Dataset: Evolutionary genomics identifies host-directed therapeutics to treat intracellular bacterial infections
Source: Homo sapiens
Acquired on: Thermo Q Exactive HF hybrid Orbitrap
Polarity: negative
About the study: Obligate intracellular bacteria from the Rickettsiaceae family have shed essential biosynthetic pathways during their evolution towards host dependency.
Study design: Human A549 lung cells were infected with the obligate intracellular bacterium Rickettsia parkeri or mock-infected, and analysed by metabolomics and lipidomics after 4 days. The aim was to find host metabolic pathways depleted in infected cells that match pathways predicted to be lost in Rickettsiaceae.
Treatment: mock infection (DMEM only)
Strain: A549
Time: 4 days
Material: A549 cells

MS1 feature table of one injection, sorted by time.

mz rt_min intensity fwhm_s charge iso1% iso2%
257.8189 0.38 2.3e6 1 - - -
275.8239 0.39 1.7e6 2 - - -
273.8271 0.39 1.9e6 1 - - -
248.9601 0.40 2.1e6 2 - - -
298.9427 0.42 6.5e7 2 1 4 4
435.9573 0.42 2.0e6 3 1 12 11
325.1840 0.42 1.9e6 3 1 19 -
291.0072 0.44 2.0e7 1 1 7 -
391.2883 0.44 1.9e7 1 1 25 -
377.2725 0.44 7.7e6 2 1 19 -
276.9914 0.44 7.0e6 1 - - -
223.0192 0.44 6.5e6 1 1 7 -
508.9849 0.44 5.9e6 1 - - -
344.9787 0.44 5.8e6 1 - - -
687.0074 0.44 3.6e6 2 - - -
306.0260 0.44 2.4e6 1 - - -
407.1918 0.44 2.2e6 2 - - -
326.1102 0.44 2.1e6 3 - - -
769.0105 0.44 1.7e6 1 - - -
242.1757 0.47 2.3e6 3 1 14 -
293.1759 0.53 4.7e6 2 1 19 2
339.2652 0.62 1.8e7 3 1 20 2
402.2609 0.62 2.9e6 3 1 22 2
277.1808 0.69 7.9e6 3 1 20 2
265.1479 0.70 6.1e6 3 1 13 5
297.1529 0.70 1.8e6 4 1 15 4
311.1687 0.84 3.8e6 5 1 20 -
325.1843 1.00 3.3e6 6 1 21 5
293.1790 1.00 1.8e6 4 1 16 -
621.3052 1.06 2.1e6 3 1 34 7
271.2279 1.07 4.8e6 7 1 18 2
552.3310 1.12 2.2e6 3 1 24 -
526.2576 1.12 2.1e6 3 1 30 6
567.2858 1.13 2.8e6 4 - - -
570.2608 1.13 2.2e6 4 1 38 -
578.3153 1.13 2.1e6 3 1 51 -
538.3151 1.13 2.1e6 3 1 28 -
569.3151 1.14 7.7e6 3 1 36 10
485.2826 1.14 2.8e8 4 1 33 6
547.2835 1.14 3.4e6 3 1 37 14
